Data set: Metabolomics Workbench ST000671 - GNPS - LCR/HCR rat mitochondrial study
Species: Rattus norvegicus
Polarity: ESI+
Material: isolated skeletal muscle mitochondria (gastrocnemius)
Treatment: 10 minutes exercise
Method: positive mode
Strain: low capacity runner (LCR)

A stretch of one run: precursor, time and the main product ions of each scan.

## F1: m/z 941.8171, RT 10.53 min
855.7284   27, 856.7457   999, 881.5582   22, 881.7567   101, 883.7610   54
897.7259   29, 938.7051   22, 941.8187   423

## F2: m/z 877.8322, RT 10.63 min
263.2364   26, 575.5018   389, 576.5058   735, 577.5160   370, 578.5217   689
579.5337   342, 580.5367   678, 603.5334   459, 604.5364   999, 606.5511   23
860.7719   49

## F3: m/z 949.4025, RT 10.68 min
88.1077   9, 611.8726   11, 612.8861   193, 613.8677   18, 613.8970   102
643.9344   16, 643.9525   14, 644.9397   366, 645.9477   210, 646.9554   23
930.9127   8, 949.4026   999

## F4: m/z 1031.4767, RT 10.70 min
100.1152   29, 949.2916   267, 1031.4834   999

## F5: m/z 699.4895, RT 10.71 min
447.2389   8, 579.5312   213, 601.5209   281, 699.4952   999

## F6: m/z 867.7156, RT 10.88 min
579.5341   737, 580.5376   999

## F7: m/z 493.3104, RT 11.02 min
102.1269   408, 493.3154   999

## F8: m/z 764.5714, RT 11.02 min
102.1260   55, 579.5101   32, 579.5328   87, 579.5611   130, 623.4889   67
623.5135   34, 764.5699   999

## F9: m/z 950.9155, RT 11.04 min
102.1299   86, 665.5193   189, 665.5557   63, 937.8273   747, 950.9260   999

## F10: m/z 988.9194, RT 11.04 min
100.1185   75, 988.9169   999

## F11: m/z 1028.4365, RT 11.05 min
225.1940   19, 535.8221   29, 616.9160   18, 633.9222   61, 634.9307   604
635.9360   872, 636.9345   93, 636.9566   24, 760.0173   37, 761.0303   133
903.3356   69, 1028.4385   999

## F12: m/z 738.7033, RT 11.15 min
100.1145   172, 147.1190   25, 245.2242   65, 369.3455   60, 370.3616   191
439.3731   66, 580.5392   396, 703.5884   221, 738.7010   999

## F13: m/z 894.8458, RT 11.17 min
579.5424   347, 605.6357   14, 607.5683   556, 607.6085   17, 621.5746   25
807.5605   22, 807.5920   43, 829.6382   50, 859.7148   16, 894.8478   999

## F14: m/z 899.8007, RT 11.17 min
599.4964   47, 601.5128   18, 602.5182   103, 743.4994   13, 812.6053   7
882.5327   14, 899.7964   999

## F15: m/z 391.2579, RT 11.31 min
71.0872   32, 113.1341   49, 121.0285   29, 149.0231   999, 167.0334   192
261.1494   58, 279.1581   142

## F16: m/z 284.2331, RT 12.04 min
73.0298   45, 88.1145   636, 89.0588   75, 102.1355   107, 133.0869   184
159.1494   101, 163.9694   68, 177.1120   142, 183.1461   108, 223.9886   40
224.0415   119, 239.1469   616, 239.1595   288, 240.1749   41, 242.1399   83
267.1415   999, 284.2328   941

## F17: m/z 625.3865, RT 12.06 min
373.0148   31, 565.2393   29, 623.4085   40, 625.3928   999

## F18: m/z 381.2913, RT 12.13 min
88.1111   449, 102.1297   161, 260.9431   386, 260.9536   129, 260.9682   386
320.9300   714, 320.9474   999, 320.9651   143

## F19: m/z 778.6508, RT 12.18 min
102.1287   36, 116.1442   94, 193.0204   42, 221.0454   157, 237.0320   19
387.2865   166, 392.2965   83, 473.3307   255, 743.6213   854, 761.6307   100
778.6488   999

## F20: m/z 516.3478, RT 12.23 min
88.1162   495, 359.2014   999

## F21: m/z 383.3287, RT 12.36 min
88.1130   415, 100.1150   98, 102.1311   132, 121.0701   162, 158.9971   124
163.1524   42, 180.9772   44, 196.0974   92, 198.9608   138, 219.0204   145
222.9123   147, 256.9707   52, 257.0013   105, 262.9179   106, 262.9854   318
271.1486   943, 301.0854   170, 305.9442   172, 306.9919   57, 322.9417   470
322.9557   88, 322.9951   999, 323.0571   294, 323.2178   235, 323.2246   118
324.1938   265, 339.0199   482, 365.1495   62, 366.2345   188

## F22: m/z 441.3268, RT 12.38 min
103.1349   116, 189.0165   235, 243.0166   177, 259.9398   183, 261.0201   459
261.0370   138, 269.1877   93, 276.9449   284, 320.9347   408, 321.0447   306
321.0587   102, 337.0089   522, 362.9856   217, 380.9352   111, 380.9787   999
381.0192   555, 381.0688   222

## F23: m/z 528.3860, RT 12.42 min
88.1140   253, 102.1295   999

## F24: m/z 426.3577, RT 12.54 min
83.0877   55, 88.1136   270, 100.1127   197, 292.0848   77, 354.8781   57
426.3608   999

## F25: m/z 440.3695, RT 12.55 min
100.1141   565, 102.1307   999, 113.1308   75, 180.9720   855, 259.9344   796
440.3710   592

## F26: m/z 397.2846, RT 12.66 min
102.1275   87, 258.9304   92, 276.9355   143, 276.9484   48, 336.9700   999
339.1499   158, 397.2853   742

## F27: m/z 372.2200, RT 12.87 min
88.1110   111, 88.1189   28, 102.1323   45, 144.9250   36, 208.9599   192
286.9831   301, 311.9029   78, 311.9220   105, 327.1842   54, 327.2019   161
355.1047   641, 355.1228   167, 355.1986   809, 372.2185   999

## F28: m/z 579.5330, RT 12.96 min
253.2520   22, 519.2343   16, 562.3929   8, 579.5331   999

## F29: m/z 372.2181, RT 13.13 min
177.1132   54, 286.9839   69, 327.2029   664, 355.1129   999, 355.1964   999

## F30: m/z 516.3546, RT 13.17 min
88.1148   49, 359.1987   184, 471.3368   168, 516.3527   999

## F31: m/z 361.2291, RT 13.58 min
80.9485   54, 127.0369   68, 128.9558   119, 163.0586   58, 163.0755   115
164.0658   58, 164.0785   115, 180.9770   81, 213.0063   66, 240.8543   93
240.9886   443, 275.9242   75, 278.9595   201, 282.8695   152, 300.8878   208
300.9435   156, 300.9693   52, 301.0158   104, 301.0382   339, 301.0721   52
326.1252   81, 361.2313   999

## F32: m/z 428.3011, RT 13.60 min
88.1136   118, 100.1157   44, 102.1271   114, 102.1367   25, 165.0907   8
174.9933   8, 233.1895   29, 238.9633   39, 271.1493   186, 299.1561   65
345.9851   47, 367.9519   36, 428.3036   999

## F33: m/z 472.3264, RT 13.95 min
88.1113   8, 315.1785   121, 472.3271   999

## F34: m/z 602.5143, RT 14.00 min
88.1133   873, 212.1255   127, 602.5178   999

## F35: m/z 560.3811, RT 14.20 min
231.9773   30, 560.3799   999

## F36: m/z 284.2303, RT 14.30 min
73.0278   31, 88.1137   674, 89.0605   68, 239.1495   999, 267.1406   763
284.2343   968

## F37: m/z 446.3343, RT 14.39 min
88.1140   63, 325.9682   325, 341.9807   42, 383.0574   176, 385.0060   133
385.9681   66, 402.0140   135, 429.3112   93, 429.3624   47, 446.3288   999

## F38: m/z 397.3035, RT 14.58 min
107.9661   91, 173.0439   29, 216.9480   128, 232.9663   200, 276.9501   363
336.9696   560, 339.1562   80, 397.2977   999

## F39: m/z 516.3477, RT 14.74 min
471.3478   21, 516.3513   999

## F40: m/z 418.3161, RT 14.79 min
88.1134   999, 245.0328   32, 418.3183   293
